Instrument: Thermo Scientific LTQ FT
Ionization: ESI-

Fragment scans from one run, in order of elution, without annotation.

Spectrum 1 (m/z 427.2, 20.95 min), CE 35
381.1=100.0
382.1=10.8

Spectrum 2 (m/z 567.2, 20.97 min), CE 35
207.1=2.0
304.1=2.2
347.8=5.6
359.0=10.9
520.1=14.1
520.7=100.0

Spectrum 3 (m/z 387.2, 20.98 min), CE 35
119.0=5.1
142.9=3.1
161.0=6.7
162.0=4.3
163.1=61.2
164.1=6.9
178.9=5.2
189.0=3.7
205.1=4.6
206.9=100.0
208.0=8.0
223.1=6.8
224.1=4.4
225.0=5.2
247.1=2.7
248.2=3.7
319.0=7.8
328.2=2.8
329.0=5.9
341.0=13.6
342.0=15.9
343.1=4.3
344.0=17.5
347.9=15.2
348.8=7.6
349.8=3.9
368.0=2.6
369.1=28.1

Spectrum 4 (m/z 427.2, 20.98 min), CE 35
381.1=100.0
382.1=9.3

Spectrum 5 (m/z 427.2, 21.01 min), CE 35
381.0=100.0
382.0=11.4

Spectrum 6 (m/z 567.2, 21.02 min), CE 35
207.1=2.2
303.9=3.3
347.9=16.2
359.1=5.7
520.6=100.0
521.7=5.2

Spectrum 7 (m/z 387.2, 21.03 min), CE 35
143.0=3.0
161.0=15.1
162.1=6.0
163.1=60.2
164.1=9.5
205.2=4.7
206.4=10.7
207.1=100.0
208.1=13.4
223.1=16.1
224.1=13.3
225.1=8.6
247.0=11.5
248.1=4.1
317.9=3.3
318.9=15.7
326.9=4.0
328.9=6.5
340.9=21.6
342.0=16.2
343.0=8.0
344.0=7.5
347.9=29.1
349.0=7.7
349.9=11.7
368.0=3.6
369.1=23.1
370.1=6.8

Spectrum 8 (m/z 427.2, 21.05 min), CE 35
381.0=100.0
382.0=12.8

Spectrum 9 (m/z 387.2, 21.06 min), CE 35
113.1=4.0
118.9=4.9
161.2=11.6
162.1=4.4
163.1=49.0
164.1=4.6
207.0=100.0
208.1=10.3
220.9=4.1
223.0=9.8
224.1=14.2
225.2=6.5
247.1=4.8
248.1=8.6
298.2=4.3
318.9=10.4
329.0=8.8
330.8=5.2
339.9=5.4
341.1=24.8
342.0=14.7
343.0=5.1
344.0=22.4
347.8=21.6
348.8=4.4
349.8=7.6
369.2=40.3
370.1=5.7

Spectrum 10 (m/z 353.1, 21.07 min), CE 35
179.0=4.6
190.9=100.0
192.0=8.0
293.9=2.9
294.8=6.2
296.8=3.8

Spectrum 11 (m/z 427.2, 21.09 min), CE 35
381.0=100.0
382.1=16.1

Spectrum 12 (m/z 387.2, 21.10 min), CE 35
113.0=2.6
143.0=4.7
161.1=9.2
162.1=3.8
163.1=44.7
164.1=8.4
179.0=4.5
205.1=9.4
206.9=100.0
207.9=15.7
223.0=13.7
224.1=8.4
225.2=4.0
248.1=6.6
318.9=8.9
319.9=2.7
328.9=5.5
341.1=23.4
342.1=3.9
343.2=3.1
344.2=10.4
347.9=19.3
349.1=3.7
350.2=2.2
369.0=25.9
370.1=4.1

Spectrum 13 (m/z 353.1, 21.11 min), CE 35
178.9=4.2
190.9=100.0
192.0=6.4
249.0=2.6
293.9=3.0
294.8=10.5
296.9=3.9

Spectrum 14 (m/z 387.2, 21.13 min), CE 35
149.0=3.2
163.0=50.4
164.1=5.0
179.2=2.2
207.0=100.0
208.1=11.0
223.0=3.6
224.0=5.7
225.1=7.3
247.1=2.4
248.1=4.3
287.2=2.5
318.9=5.9
328.7=2.3
330.8=2.8
340.9=8.9
342.0=5.2
344.2=5.9
347.9=8.5
348.8=3.2
350.1=2.4
368.4=2.2
369.2=25.8
370.2=3.2

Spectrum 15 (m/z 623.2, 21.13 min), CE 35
306.1=2.4
545.0=11.9
554.0=2.5
575.9=2.6
577.0=100.0
578.0=6.5
604.2=2.1

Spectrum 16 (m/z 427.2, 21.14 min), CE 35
218.8=2.6
264.0=4.5
290.8=3.4
358.8=2.5
368.9=2.7
381.0=100.0
382.0=16.3
388.0=2.6
390.2=2.3

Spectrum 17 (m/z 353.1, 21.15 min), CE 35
179.0=4.3
191.0=100.0
192.0=8.2
249.0=2.6
293.9=3.2
294.9=9.3
296.9=4.3
306.9=2.2
307.8=2.2

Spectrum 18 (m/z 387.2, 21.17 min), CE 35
113.0=2.1
118.9=2.3
143.0=3.6
161.0=2.3
162.4=4.8
163.1=53.5
164.1=5.6
206.9=100.0
208.1=10.2
223.1=4.8
225.0=3.8
247.0=2.0
318.7=2.8
341.2=2.9
342.0=4.5
342.9=3.2
343.9=5.2
347.9=8.6
348.8=2.7
350.0=3.2
369.0=31.5
370.1=4.4

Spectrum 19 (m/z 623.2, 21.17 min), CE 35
306.0=2.4
545.1=10.8
577.0=100.0
577.9=4.1

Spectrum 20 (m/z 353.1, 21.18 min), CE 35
178.9=3.7
191.0=100.0
192.0=7.4
293.9=3.5
294.9=8.3
297.0=3.8
310.9=2.1

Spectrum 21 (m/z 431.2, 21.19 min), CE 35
161.0=4.4
178.9=30.7
223.0=2.7
224.9=17.0
304.0=8.4
347.8=15.9
355.0=4.1
363.0=21.4
363.8=6.9
384.0=5.4
385.0=100.0
386.0=16.8
386.7=4.1
387.9=2.7
411.1=2.5
412.0=2.8
413.1=2.4

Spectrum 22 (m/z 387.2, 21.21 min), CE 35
113.0=3.9
163.0=43.6
164.1=3.3
207.0=100.0
208.1=11.1
225.1=3.0
318.8=4.4
328.9=2.8
330.8=2.0
340.8=5.6
342.0=3.3
347.9=3.3
368.5=3.3
369.1=20.0
370.2=2.5

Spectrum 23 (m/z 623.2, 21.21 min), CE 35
545.2=13.6
575.7=3.0
577.0=100.0
578.0=5.3
604.1=2.1
605.0=2.5

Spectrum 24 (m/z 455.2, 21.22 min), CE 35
387.1=14.0
388.1=2.8
409.1=100.0
410.1=18.5
411.2=2.0
412.0=3.0

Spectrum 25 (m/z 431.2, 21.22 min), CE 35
142.9=2.1
179.0=32.8
207.1=5.5
222.9=2.4
224.7=12.4
267.1=2.3
304.1=2.9
309.0=2.6
341.6=3.4
347.9=13.0
355.1=2.5
363.0=18.2
364.0=3.3
371.3=3.2
383.1=2.4
385.0=100.0
386.0=23.6
386.9=4.8
411.1=6.6
411.8=4.7
413.3=5.1

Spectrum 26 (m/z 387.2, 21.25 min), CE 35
112.8=2.2
119.0=3.7
163.0=53.7
164.2=2.6
207.0=100.0
208.1=11.9
225.1=3.9
340.8=2.2
344.3=2.8
347.9=6.1
369.2=28.7
370.2=6.8

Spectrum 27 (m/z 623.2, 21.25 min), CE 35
402.0=2.5
545.1=11.1
576.4=10.3
577.1=100.0
578.2=4.5
585.1=3.1
604.0=4.8
605.1=2.0

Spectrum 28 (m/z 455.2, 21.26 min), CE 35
387.0=15.1
388.1=3.1
409.0=100.0
410.0=19.5
411.9=2.4

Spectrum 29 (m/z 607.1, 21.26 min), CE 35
206.9=2.4
218.9=9.1
220.8=6.6
348.9=2.1
363.2=2.2
365.2=2.5
385.2=9.0
387.1=100.0
455.0=2.9
522.8=5.3
537.1=2.2
538.9=6.9
539.9=5.8
548.9=3.0
559.8=5.4
560.8=15.1
561.7=9.4
563.5=2.9
588.0=5.7

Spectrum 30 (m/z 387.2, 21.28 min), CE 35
163.0=48.2
164.1=3.9
207.0=100.0
208.1=14.7
222.9=2.1
225.1=4.8
347.9=4.2
369.1=25.8
370.1=2.7

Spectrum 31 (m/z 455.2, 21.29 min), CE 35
387.1=13.8
388.2=3.0
409.1=100.0
410.1=16.4

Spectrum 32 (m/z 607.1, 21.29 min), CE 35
218.9=10.7
220.9=4.7
363.1=2.1
385.0=5.0
385.9=8.2
387.1=100.0
538.7=5.3
539.8=5.5
560.4=13.3
561.1=8.1
562.0=6.3
588.7=2.6

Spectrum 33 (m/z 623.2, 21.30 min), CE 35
402.1=5.2
403.1=2.4
485.9=2.4
545.1=10.7
555.0=2.1
576.0=4.5
577.1=100.0
578.0=7.1
585.4=2.8
604.1=7.2
605.2=3.0

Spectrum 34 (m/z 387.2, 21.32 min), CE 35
142.9=3.3
163.1=54.6
164.1=4.7
179.0=2.7
207.0=100.0
208.0=9.4
225.0=3.8
341.1=2.8
347.9=2.8
369.2=23.5

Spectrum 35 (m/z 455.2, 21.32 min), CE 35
387.1=13.4
388.1=2.8
409.1=100.0
410.1=19.1
411.3=2.1

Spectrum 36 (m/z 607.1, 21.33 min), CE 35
218.9=14.0
219.9=2.2
220.9=11.5
362.9=2.3
384.9=5.7
386.0=4.8
387.2=100.0
538.8=10.6
539.8=3.2
559.5=6.7
560.8=19.4
562.1=4.5
587.6=3.1

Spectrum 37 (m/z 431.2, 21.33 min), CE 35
161.0=3.1
178.9=9.7
223.1=5.6
225.0=3.7
348.0=4.5
362.8=3.2
363.9=2.3
385.0=100.0
386.1=22.9
387.1=2.2
411.1=6.7
412.6=2.7

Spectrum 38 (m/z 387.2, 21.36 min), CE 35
118.9=2.1
145.1=2.3
163.0=58.5
164.1=7.0
179.0=2.1
206.9=100.0
208.0=10.8
225.0=2.9
347.8=5.2
368.6=2.3
369.2=30.9
370.1=4.0

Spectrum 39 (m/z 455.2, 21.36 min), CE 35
387.1=15.0
388.2=2.6
409.1=100.0
410.1=16.6

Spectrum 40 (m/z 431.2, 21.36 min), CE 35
161.1=2.3
179.0=6.6
205.2=2.5
223.0=3.9
224.9=3.1
347.9=2.7
363.0=2.7
385.0=100.0
386.0=18.1
411.0=3.9

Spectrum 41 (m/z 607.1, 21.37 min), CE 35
218.9=14.9
221.0=10.9
385.1=8.4
386.0=7.2
387.1=100.0
454.9=3.6
538.1=3.0
539.0=5.8
539.8=2.3
559.9=7.1
560.9=16.7
562.0=7.1
575.0=2.1

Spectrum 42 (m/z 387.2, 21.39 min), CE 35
112.9=2.3
145.1=2.8
163.0=52.2
164.1=5.2
178.9=4.0
207.0=100.0
208.1=10.2
225.1=7.4
317.7=2.3
318.8=2.2
344.1=3.6
348.1=3.4
369.1=23.7
370.0=3.1

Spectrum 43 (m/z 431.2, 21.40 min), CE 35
179.0=3.3
222.9=5.6
385.0=100.0
386.0=18.5
411.2=2.1

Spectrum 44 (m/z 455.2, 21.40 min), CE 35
387.1=14.1
388.2=3.1
409.1=100.0
410.1=20.7
412.0=2.7

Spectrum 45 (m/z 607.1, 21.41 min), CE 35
218.9=43.6
219.9=2.6
220.9=22.9
304.0=2.2
385.0=10.0
386.0=8.3
387.1=100.0
454.4=2.3
455.2=3.3
538.7=9.9
539.9=2.9
548.4=2.4
549.5=2.3
559.1=4.0
559.9=9.3
560.9=22.6
561.8=9.2
562.8=2.3
564.0=2.1
571.1=2.9
590.1=2.4

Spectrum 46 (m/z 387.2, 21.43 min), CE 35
112.9=2.6
143.1=3.2
161.1=2.2
163.1=55.3
164.2=4.2
178.9=7.9
207.0=100.0
208.0=8.8
222.9=4.6
224.1=4.7
225.1=3.8
318.3=3.4
341.0=3.8
344.1=3.3
347.8=5.3
369.2=18.7
370.1=5.2

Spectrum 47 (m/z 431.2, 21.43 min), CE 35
223.0=4.2
348.0=2.2
385.1=100.0
386.0=17.2

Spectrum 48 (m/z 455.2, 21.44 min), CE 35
386.5=2.5
387.2=16.4
388.2=2.3
409.0=100.0
410.0=19.8
411.9=7.4

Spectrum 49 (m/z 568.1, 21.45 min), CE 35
180.9=5.6
206.9=21.9
218.7=3.4
303.9=21.1
322.8=4.2
325.0=5.1
347.9=100.0
348.9=3.3
359.2=3.2
387.1=4.3
405.1=2.2
498.5=11.3
500.2=2.2
500.9=11.5
510.6=4.7
520.0=8.1
520.8=58.1
521.7=22.3
522.6=9.8
523.5=3.5
524.6=4.5
525.3=2.3
548.8=3.3
550.2=2.4

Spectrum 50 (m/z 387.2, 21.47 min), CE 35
113.1=5.8
119.1=2.9
142.9=3.6
163.0=65.3
164.0=7.9
179.0=19.7
205.0=2.6
205.9=4.0
207.0=100.0
208.1=12.5
223.1=6.4
224.0=5.1
225.1=3.3
276.8=2.5
299.1=2.1
318.3=3.0
318.9=5.6
328.9=4.9
341.0=10.6
342.1=6.4
343.3=4.1
344.0=8.5
347.7=13.5
349.0=5.1
349.8=4.6
369.2=28.6
370.1=7.7

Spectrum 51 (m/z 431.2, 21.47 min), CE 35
222.9=4.5
385.0=100.0
386.0=19.5
